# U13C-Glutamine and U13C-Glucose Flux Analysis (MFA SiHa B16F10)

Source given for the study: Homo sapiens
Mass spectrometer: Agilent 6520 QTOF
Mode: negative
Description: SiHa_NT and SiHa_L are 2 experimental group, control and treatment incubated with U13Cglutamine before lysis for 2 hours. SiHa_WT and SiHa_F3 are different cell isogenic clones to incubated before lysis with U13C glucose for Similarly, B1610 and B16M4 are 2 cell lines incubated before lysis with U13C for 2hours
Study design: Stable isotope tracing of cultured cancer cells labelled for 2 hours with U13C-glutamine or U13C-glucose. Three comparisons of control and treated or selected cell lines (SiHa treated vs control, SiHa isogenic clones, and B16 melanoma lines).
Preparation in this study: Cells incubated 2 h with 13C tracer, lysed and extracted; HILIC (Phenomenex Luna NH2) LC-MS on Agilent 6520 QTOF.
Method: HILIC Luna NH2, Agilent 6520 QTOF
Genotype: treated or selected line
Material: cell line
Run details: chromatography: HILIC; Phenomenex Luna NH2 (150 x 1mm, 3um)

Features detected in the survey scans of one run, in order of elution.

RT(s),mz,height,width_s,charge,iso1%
976,728.975,1.7e3,14,-,-
976,319.044,1.6e3,21,-,-
976,300.045,1.6e3,24,-,-
976,146.039,1.4e3,8,-,-
977,255.233,1.5e3,125,-,-
977,293.960,1.3e3,13,-,-
977,337.953,1.1e3,15,-,-
977,275.983,1.1e3,16,-,-
978,384.989,1.7e3,10,-,-
978,291.019,1.3e3,10,-,-
978,356.989,1.2e3,7,-,-
978,157.123,1.2e3,45,-,-
978,312.990,1.1e3,22,-,-
978,387.000,1.1e3,8,-,-
979,274.892,3.7e3,20,-,-
979,194.935,3.2e3,10,-,-
979,363.010,2.9e3,12,-,-
979,334.863,2.5e3,17,-,-
979,253.013,1.3e3,7,-,-
979,387.007,1.2e3,14,-,-
979,309.939,1.2e3,12,-,-
979,293.046,1.1e3,25,-,-
980,265.142,2.0e3,13,-,-
980,326.967,1.8e3,10,-,-
980,744.949,1.1e3,15,-,-
981,348.904,1.8e3,12,-,-
981,212.960,1.2e3,14,-,-
981,389.983,1.1e3,8,-,-
982,118.943,3.7e3,17,-,-
982,323.030,3.4e3,35,-,-
982,188.962,3.4e3,13,-,-
982,289.037,3.3e3,18,-,-
982,529.052,3.0e3,27,-,-
982,346.837,2.4e3,20,-,-
982,396.864,2.2e3,45,-,-
982,343.019,2.2e3,16,-,-
982,287.954,1.8e3,14,-,-
982,337.898,1.8e3,91,-,-
982,420.995,1.5e3,9,-,-
982,254.965,1.5e3,19,-,-
982,214.922,1.4e3,10,-,-
982,275.100,1.1e3,12,-,-
983,296.057,4.7e3,19,-,-
983,350.838,4.2e3,17,-,-
983,266.940,2.9e3,12,-,-
983,366.927,2.7e3,9,-,-
983,338.063,2.3e3,11,-,-
983,216.915,1.9e3,17,-,-
983,390.829,1.6e3,15,-,-
983,173.077,1.3e3,33,-,-
983,400.973,1.3e3,15,-,-
983,406.803,1.3e3,16,-,-
983,482.101,1.3e3,22,-,-
983,356.044,1.2e3,20,-,-
983,407.947,1.2e3,13,-,-
984,234.915,2.1e3,8,-,-
984,348.082,1.6e3,14,-,-
984,172.002,1.6e3,12,-,-
984,184.001,1.4e3,17,-,-
984,268.860,1.3e3,17,-,-
984,230.913,1.1e3,7,-,-
985,327.957,2.2e3,10,-,-
985,386.033,2.0e3,10,-,-
985,335.901,2.0e3,57,-,-
985,338.897,1.4e3,33,-,-
986,264.037,2.7e3,17,-,-
986,373.096,1.5e3,7,-,-
986,236.907,1.3e3,8,-,-
986,88.988,1.1e3,8,-,-
986,122.027,1.1e3,10,-,-
987,236.023,2.5e3,15,-,-
987,147.021,1.9e3,14,-,-
987,370.864,1.5e3,12,-,-
987,283.265,1.3e3,55,-,-
987,340.929,1.2e3,6,-,-
988,352.851,2.2e3,16,-,-
988,265.147,2.0e3,48,-,-
988,262.033,1.9e3,22,-,-
988,254.891,1.5e3,10,-,-
988,309.083,1.2e3,8,-,-
988,166.018,1.1e3,9,-,-
989,293.890,1.6e3,32,-,-
989,208.935,1.5e3,11,-,-
989,347.054,1.2e3,7,-,-
990,145.014,3.5e3,11,-,-
990,252.881,1.8e3,7,-,-
991,121.030,3.5e3,17,-,-
991,247.044,1.8e3,26,-,-
991,345.010,1.2e3,6,-,-
992,165.019,3.2e3,15,-,-
992,211.913,1.3e3,40,-,-
993,176.930,1.8e3,17,-,-
993,285.098,1.7e3,26,-,-
993,405.155,1.2e3,18,1,36
994,204.913,2.0e3,28,-,-
994,370.856,1.6e3,8,-,-
994,146.030,1.3e3,44,-,-
994,347.059,1.1e3,8,-,-
995,192.952,2.3e3,7,-,-
996,308.882,1.8e3,24,-,-
996,275.106,1.3e3,28,-,-
997,138.937,3.5e3,611,-,-
997,294.882,1.4e3,19,-,-
998,449.287,1.2e3,67,-,-
998,432.260,1.1e3,6,-,-
999,240.871,1.8e3,17,-,-
999,112.938,1.5e3,14,-,-
999,587.303,1.3e3,30,1,51
999,271.879,1.1e3,18,-,-
1000,270.928,3.2e3,35,-,-
1000,214.911,2.3e3,18,-,-
1000,610.087,1.8e3,23,-,-
1000,254.889,1.7e3,8,-,-
1000,238.871,1.5e3,9,-,-
1000,405.156,1.5e3,28,-,-
1001,196.995,1.5e3,22,-,-
1001,366.015,1.3e3,29,-,-
1002,249.020,2.0e3,12,-,-
1002,588.075,1.7e3,19,1,28
1002,237.870,1.2e3,22,-,-
1003,271.881,1.4e3,5,-,-
1003,433.292,1.4e3,59,-,-
1003,381.988,1.2e3,32,-,-
1004,150.943,2.0e3,40,-,-
1004,693.062,1.5e3,23,1,39
1006,671.082,4.6e3,20,1,29
1006,689.055,2.0e3,20,-,-
1006,177.036,1.7e3,29,-,-
1006,285.047,1.5e3,24,-,-
1006,291.099,1.1e3,24,-,-
1007,806.990,3.4e3,11,-,-
1007,705.991,2.5e3,11,-,-
1007,983.001,2.5e3,5,1,18
1007,1030.008,1.2e3,14,-,-
1007,324.047,1.1e3,23,-,-
1008,614.149,3.6e3,23,-,-
1008,725.011,2.5e3,19,1,35
1008,711.037,1.4e3,20,1,43
1009,655.108,1.5e3,20,-,-
1009,134.971,1.5e3,36,-,-
1009,710.041,1.1e3,15,-,-
1010,673.082,1.8e3,18,1,31
1010,192.070,1.3e3,36,-,-
1010,368.824,1.1e3,7,-,-
1011,615.149,2.6e3,24,-,-
1011,342.015,1.2e3,24,-,-
1011,285.096,1.2e3,9,-,-
1012,709.038,3.1e3,20,-,-
1013,250.864,1.9e3,26,-,-
1014,573.113,1.6e3,23,-,-
1014,249.020,1.6e3,4,-,-
1014,343.072,1.5e3,12,-,-
1014,235.180,1.1e3,57,-,-
1015,304.060,1.9e3,12,-,-
1015,343.065,1.6e3,9,-,-
1015,293.891,1.6e3,13,-,-
1016,372.846,1.8e3,14,-,-
1016,354.849,1.2e3,18,-,-
1017,338.049,2.0e3,33,-,-
1017,309.084,1.9e3,14,-,-
1017,468.768,1.1e3,11,-,-
1018,214.919,2.5e3,18,-,-
1018,286.912,2.4e3,32,-,-
1018,334.861,1.6e3,19,-,-
1018,143.044,1.4e3,6,-,-
1018,436.967,1.2e3,10,-,-
1019,252.922,4.6e3,13,-,-
1019,370.843,2.3e3,21,-,-
1019,390.829,1.7e3,15,-,-
1019,254.898,1.6e3,7,-,-
1019,448.791,1.2e3,8,-,-
1019,216.876,1.1e3,10,-,-
1019,296.871,1.1e3,21,-,-
1020,352.855,3.5e3,40,1,20
1020,176.938,3.4e3,11,-,-
1020,330.888,3.3e3,25,-,-
1020,290.878,2.8e3,12,-,-
1020,256.892,2.4e3,20,-,-
1020,208.935,2.1e3,21,-,-
1020,175.949,2.1e3,24,-,-
1020,291.031,1.9e3,17,-,-
1020,236.906,1.9e3,9,-,-
1020,388.798,1.7e3,9,-,-
1020,410.809,1.6e3,23,-,-
1021,310.896,3.5e3,38,-,-
1021,196.920,2.6e3,11,-,-
1021,216.925,2.6e3,10,-,-
1021,314.872,1.7e3,9,-,-
1021,235.915,1.2e3,23,-,-
1021,198.916,1.2e3,14,-,-
1022,294.880,2.9e3,26,1,21
1022,96.970,2.6e3,21,-,-
1022,396.859,1.8e3,19,-,-
1022,468.777,1.2e3,4,-,-
1022,310.974,1.1e3,10,-,-
1023,78.960,3.3e3,22,-,-
1023,406.809,2.3e3,27,-,-
1023,392.824,1.6e3,19,-,-
1024,310.829,3.5e3,26,-,-
1024,408.803,2.6e3,29,-,-
